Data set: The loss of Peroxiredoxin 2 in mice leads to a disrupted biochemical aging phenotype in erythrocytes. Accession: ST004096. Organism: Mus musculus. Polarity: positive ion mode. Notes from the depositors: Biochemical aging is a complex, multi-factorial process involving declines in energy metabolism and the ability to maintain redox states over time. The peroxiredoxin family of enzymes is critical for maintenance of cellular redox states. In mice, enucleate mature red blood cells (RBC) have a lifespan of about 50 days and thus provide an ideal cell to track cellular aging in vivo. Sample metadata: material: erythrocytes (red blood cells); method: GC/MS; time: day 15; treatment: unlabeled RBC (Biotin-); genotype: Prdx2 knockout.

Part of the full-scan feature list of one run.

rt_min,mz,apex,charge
14.30,96.5,6.8e4,-
14.31,191.0,1.9e5,-
14.31,357.1,7.2e4,-
14.31,145.2,8.2e4,-
14.31,133.9,7.7e4,-
14.31,178.8,6.6e4,-
14.32,341.4,1.4e5,-
14.32,204.9,9.4e4,-
14.33,135.2,9.5e4,-
14.33,325.0,1.5e5,-
14.33,146.5,1.3e5,-
14.33,129.1,1.2e5,-
14.33,251.0,7.7e4,-
14.34,429.3,8.0e4,-
14.34,78.3,6.2e4,-
14.34,128.8,1.2e5,-
14.34,190.6,1.5e5,-
14.35,95.0,9.4e4,-
14.36,415.1,8.6e4,-
14.36,221.2,1.8e5,1
14.36,279.5,7.5e4,-
14.36,248.8,7.0e4,-
14.37,132.9,1.7e5,-
14.37,95.3,7.7e4,-
14.37,72.5,2.1e5,-
14.37,96.1,1.9e5,-
14.38,206.2,2.9e5,-
14.38,97.0,6.8e4,-
14.39,429.4,8.2e4,-
14.39,203.9,9.7e4,-
14.39,115.0,6.7e4,-
14.39,133.1,1.8e5,-
14.39,315.3,1.1e5,-
14.40,315.1,2.4e5,1
14.40,299.2,1.5e5,-
14.40,230.2,1.3e5,-
14.40,280.3,1.3e5,-
14.40,169.2,1.3e5,-
14.40,177.1,1.1e5,-
14.40,204.8,1.0e5,-
14.40,129.1,9.3e4,-
14.40,300.1,8.3e4,-
14.40,236.3,6.6e4,-
14.40,59.1,1.0e5,1
14.40,220.7,1.0e5,-
14.40,146.3,1.0e5,-
14.40,132.3,8.0e4,-
14.41,340.3,1.1e5,-
14.41,145.2,6.7e4,-
14.41,77.0,8.1e4,-
14.42,266.2,6.4e4,-
14.42,222.2,6.7e4,-
14.43,131.1,9.6e4,-
14.43,354.7,6.5e4,-
14.44,265.1,1.1e5,-
14.44,135.1,1.1e5,-
14.44,55.1,8.8e4,-
14.44,95.1,7.0e4,-
14.44,278.7,7.5e4,-
14.44,145.1,6.4e4,-
14.44,339.2,6.3e4,-
14.44,340.7,2.7e5,-
14.44,190.3,6.8e4,-
14.45,192.2,1.5e5,-
14.45,96.3,1.7e5,-
14.45,248.9,6.9e4,-
14.46,355.1,1.4e5,1
14.46,117.1,8.3e4,-
14.46,415.2,7.6e4,-
14.46,59.1,6.5e4,-
14.46,75.2,1.9e5,-
14.46,221.2,1.7e5,1
14.46,249.2,1.1e5,-
14.46,295.2,7.5e4,-
14.46,416.1,6.1e4,-
14.47,326.2,9.5e4,-
14.47,299.0,1.6e5,-
14.48,131.2,6.2e4,-
14.48,251.0,6.7e4,-
14.49,132.6,1.1e5,-
14.49,268.1,6.3e4,-
14.50,194.1,6.7e4,-
14.50,81.1,6.5e4,-
14.50,205.7,1.5e5,-
14.50,203.8,6.6e4,-
14.51,131.0,6.5e4,-
14.51,146.2,8.3e4,-
14.51,220.8,7.3e4,-
14.51,103.2,7.1e4,-
14.51,149.2,8.3e4,-
14.51,55.1,7.9e4,-
14.52,176.9,9.7e4,-
14.53,282.1,2.3e5,-
14.53,399.1,1.1e5,-
14.53,222.2,6.4e4,-
14.53,205.8,1.8e5,-
14.53,132.6,1.6e5,-
14.54,355.2,1.3e5,-
14.55,72.1,1.2e5,-
14.56,340.4,1.5e5,-
14.56,133.3,1.1e5,-
14.56,299.2,1.2e5,-
14.56,220.7,7.6e4,-
14.57,192.9,9.8e4,-
14.57,193.5,9.1e4,-
14.57,211.2,6.5e4,1
14.57,146.2,9.4e4,-
14.57,134.4,6.4e4,-
14.58,96.8,7.6e4,-
14.58,401.1,1.1e5,-
14.59,268.5,8.5e4,-
14.59,430.1,7.2e4,-
14.59,324.4,7.1e4,-
14.60,116.8,7.9e4,-
14.61,145.0,7.8e4,-
14.61,132.5,8.5e4,-
14.61,204.1,6.2e4,-
14.61,251.0,7.3e4,-
14.61,267.8,7.1e4,-
14.62,266.3,7.1e4,-
14.62,326.1,7.1e4,-
14.62,97.2,8.5e4,-
14.62,95.1,6.6e4,-
14.63,280.0,1.1e5,-
14.63,67.1,6.3e4,-
14.63,282.3,2.1e5,-
14.63,250.2,6.3e4,-
14.63,221.0,1.5e5,-
14.63,328.1,1.1e5,-
14.63,192.5,8.5e4,-
14.63,401.1,7.3e4,-
14.64,206.1,2.2e5,-
14.64,203.5,9.8e4,-
14.64,204.6,1.0e5,-
14.64,59.0,8.1e4,-
14.64,125.3,6.9e4,-
14.65,134.2,1.2e5,-
14.65,269.1,8.3e4,1
14.65,428.5,7.4e4,-
14.65,103.2,7.0e4,-
14.66,205.2,1.8e5,-
14.66,325.0,1.7e5,-
14.66,279.9,6.8e4,-
14.66,115.1,6.6e4,-
14.66,78.1,7.0e4,-
14.68,146.4,7.4e4,-
14.69,415.1,9.3e4,1
14.69,192.0,1.0e5,-
14.71,267.1,1.8e5,-
14.71,127.0,2.9e5,-
14.71,372.4,2.8e5,-
14.71,344.3,1.7e5,-
14.71,222.3,1.6e5,-
14.71,324.0,1.3e5,-
14.71,289.5,1.1e5,-
14.71,463.7,1.1e5,-
14.71,401.1,1.1e5,-
14.71,62.1,7.1e4,-
14.71,343.2,2.5e5,-
14.71,86.2,2.4e5,-
14.71,342.1,2.3e5,-
14.71,356.3,2.1e5,-
14.71,114.1,1.9e5,-
14.71,357.4,1.8e5,-
14.71,465.4,1.7e5,1
14.71,344.1,1.6e5,-
14.71,371.5,1.5e5,-
14.71,371.1,7.8e4,-
14.71,237.1,6.6e4,-
14.71,463.4,6.4e4,-
14.72,232.2,2.6e5,-
14.72,140.2,2.4e5,-
14.72,351.6,2.2e5,-
14.72,316.5,1.1e5,-
14.72,363.9,1.0e5,-
14.72,441.8,9.6e4,-
14.72,416.4,8.8e4,-
14.72,348.8,8.4e4,-
14.72,262.9,7.6e4,-
14.72,321.9,7.5e4,-
14.72,314.4,2.9e5,-
14.72,287.3,2.6e5,-
14.72,243.2,2.6e5,-
14.72,351.0,2.4e5,-
14.72,258.3,2.3e5,-
14.72,300.4,2.3e5,-
14.72,315.3,2.2e5,1
14.72,297.3,2.1e5,-
14.72,180.2,2.0e5,-
14.72,100.1,2.0e5,-
14.72,364.9,1.8e5,-
14.72,242.3,1.8e5,-
14.72,442.3,1.8e5,-
14.72,429.5,1.7e5,-
14.72,252.3,1.7e5,-
14.72,284.3,1.7e5,-
14.72,324.3,1.6e5,-
14.72,430.2,1.6e5,-
14.72,60.1,1.6e5,-
14.72,225.2,1.5e5,-
14.72,272.3,1.4e5,-
14.72,250.2,1.4e5,-
14.72,323.0,1.4e5,-
14.72,271.2,1.2e5,-
14.72,251.2,1.2e5,-
14.72,345.2,1.2e5,-
14.72,87.0,1.1e5,-
14.72,288.4,1.0e5,-
14.72,304.4,9.7e4,-
14.72,269.1,9.7e4,-
14.72,286.3,9.5e4,-
14.72,338.3,9.4e4,-
14.72,270.4,8.8e4,-
14.72,454.9,7.6e4,-
14.72,319.7,7.0e4,-
14.72,402.1,6.4e4,-
14.72,293.2,6.2e4,-
14.73,170.2,3.0e5,-
14.73,210.2,2.9e5,-
14.73,365.9,2.8e5,-
14.73,457.5,2.6e5,-
14.73,312.2,2.5e5,-
14.73,230.3,2.5e5,-
14.73,239.1,2.2e5,-
14.73,65.2,2.1e5,-
14.73,253.2,2.1e5,-
14.73,254.0,1.8e5,-
14.73,456.6,1.5e5,-
14.73,285.3,1.4e5,-
14.73,298.2,1.4e5,-
14.73,455.7,1.4e5,-
14.73,102.0,1.3e5,-
14.73,363.5,1.3e5,-
14.73,347.7,1.2e5,-
14.73,244.0,1.1e5,-
14.73,240.1,1.1e5,-
14.73,88.2,9.1e4,-
14.73,224.1,9.1e4,-
14.73,295.2,8.8e4,-
14.73,362.5,8.6e4,-
14.73,317.3,8.6e4,-
14.73,387.5,8.5e4,1
14.73,349.2,8.3e4,-
14.73,64.4,8.1e4,-
14.73,451.5,7.8e4,-
14.73,415.6,7.7e4,-
14.73,431.2,7.6e4,1
14.73,237.5,7.3e4,-
14.73,346.4,7.2e4,-
14.73,223.2,1.7e5,-
14.73,298.7,1.5e5,-
14.74,429.1,1.4e5,-
14.74,266.1,8.0e4,-
14.74,373.9,7.6e4,-
14.74,268.3,8.0e4,-
14.75,327.1,2.1e5,-
14.75,280.1,8.1e4,-
14.75,165.4,7.7e4,-
14.75,128.3,1.2e5,-
14.76,155.1,8.6e4,-
14.76,283.0,1.6e5,-
14.76,299.2,8.7e4,-
14.77,313.3,8.2e4,-
14.77,268.1,7.0e4,-
14.77,142.9,6.2e4,-
14.78,248.4,7.8e4,-
14.78,72.0,1.4e5,-
14.78,279.7,7.0e4,-
14.79,368.5,6.8e4,-
14.79,340.1,6.6e4,-
14.79,356.4,6.1e4,-
14.79,266.6,1.3e5,-
14.80,326.0,1.0e5,-
14.81,146.3,1.1e5,-
14.81,428.7,1.0e5,-
14.81,355.0,1.5e5,-
14.81,251.1,1.1e5,-
14.81,328.1,9.3e4,-
14.81,104.6,8.0e4,-
14.81,219.2,7.8e4,-
14.81,416.3,6.1e4,-
14.82,280.2,1.4e5,-
14.82,130.9,9.6e4,-
14.82,161.0,7.3e4,-
14.82,401.0,6.8e4,-
14.83,119.7,6.9e4,-
14.84,193.8,6.2e4,-
14.84,340.3,8.6e4,-
14.84,144.9,6.9e4,-
14.85,96.0,3.0e5,-
14.85,338.6,6.6e4,-
14.85,268.1,6.2e4,-
14.85,329.1,8.6e4,-
14.85,78.1,6.5e4,-
14.86,280.1,1.1e5,-
14.86,116.9,7.2e4,-
14.86,266.0,6.3e4,-
14.86,250.8,6.9e4,-
14.86,210.0,6.2e4,-
14.87,269.1,7.4e4,-
14.87,179.0,6.4e4,-
14.88,132.4,1.0e5,-
14.88,117.1,7.4e4,-
14.88,190.5,1.5e5,-
14.89,69.1,8.1e4,-
14.90,72.3,2.1e5,-
14.90,324.8,1.3e5,-
14.90,71.2,8.0e4,-
14.90,195.1,7.9e4,-
14.90,205.0,1.5e5,-
14.91,430.1,8.4e4,-
14.91,284.2,8.1e4,-
14.91,251.0,1.0e5,-
14.91,326.3,1.0e5,-
14.91,128.8,7.0e4,-
14.92,132.1,1.1e5,-
14.92,428.7,1.1e5,-
14.93,194.0,6.2e4,-
14.93,299.2,6.8e4,-
14.93,93.1,6.2e4,-
14.93,149.1,8.5e4,-
14.94,249.1,9.6e4,-
14.95,103.1,6.2e4,-
14.95,192.5,1.0e5,-
14.96,280.4,1.2e5,-
14.96,339.3,7.6e4,-
14.96,145.1,6.5e4,-
14.96,96.7,1.0e5,-
14.97,343.0,1.2e5,-
14.97,355.1,1.7e5,-
14.97,253.1,9.1e4,-
14.98,328.0,1.1e5,-
14.98,250.7,6.6e4,-
14.98,264.9,1.2e5,-
14.98,163.1,9.2e4,-
14.98,129.4,6.1e4,-
14.99,326.1,9.7e4,-
14.99,268.1,7.9e4,-
14.99,96.1,2.3e5,-
14.99,135.1,1.1e5,-
14.99,81.2,8.0e4,-
14.99,356.1,6.8e4,-
14.99,325.3,6.2e4,-
15.00,119.0,1.0e5,-
15.00,129.1,8.2e4,-
15.00,203.2,6.5e4,-
15.01,164.8,6.6e4,-
15.01,133.2,1.3e5,-
15.02,324.0,7.0e4,-
15.02,220.3,6.9e4,-
15.02,197.2,6.5e4,-
15.02,210.0,6.2e4,-
15.02,132.6,1.3e5,-
15.02,401.2,7.0e4,-
15.03,267.4,9.2e4,-
15.03,96.7,8.8e4,-
15.03,295.1,7.3e4,-
15.03,339.4,6.5e4,-
15.04,72.4,2.3e5,-
15.04,414.9,7.0e4,-
15.04,210.3,6.2e4,-
15.04,429.1,1.5e5,-
15.05,146.6,2.0e5,-
15.05,162.8,7.7e4,-
15.05,145.3,7.0e4,-
15.05,431.3,6.8e4,-
15.05,269.3,6.6e4,-
15.06,285.1,8.0e4,-
15.06,503.2,7.8e4,-
15.06,197.2,6.3e4,-
15.06,328.2,6.3e4,-
15.06,205.4,1.2e5,-
15.06,280.2,9.9e4,-
15.06,204.6,8.1e4,-
15.07,339.9,6.8e4,-
15.07,355.2,1.2e5,-
15.07,401.2,9.8e4,-
15.07,210.0,7.4e4,-
15.07,430.3,7.2e4,-
15.08,267.1,2.1e5,-
15.08,299.1,6.2e4,-
15.08,146.2,8.4e4,-
15.08,326.5,7.7e4,-
15.08,97.1,7.5e4,-
15.08,203.1,7.2e4,-
15.09,340.3,1.0e5,-
15.09,489.3,9.4e4,1
15.09,326.0,6.8e4,-
15.10,194.1,8.0e4,-
15.10,313.5,6.6e4,-
15.10,251.1,1.0e5,-
15.10,132.5,1.1e5,-
15.11,401.2,7.3e4,1
15.11,134.1,7.9e4,-
15.11,131.0,7.3e4,-
15.11,279.1,6.5e4,-
15.12,71.9,1.1e5,-
15.13,280.0,7.0e4,-
15.14,149.0,1.0e5,-
15.14,269.2,7.3e4,1
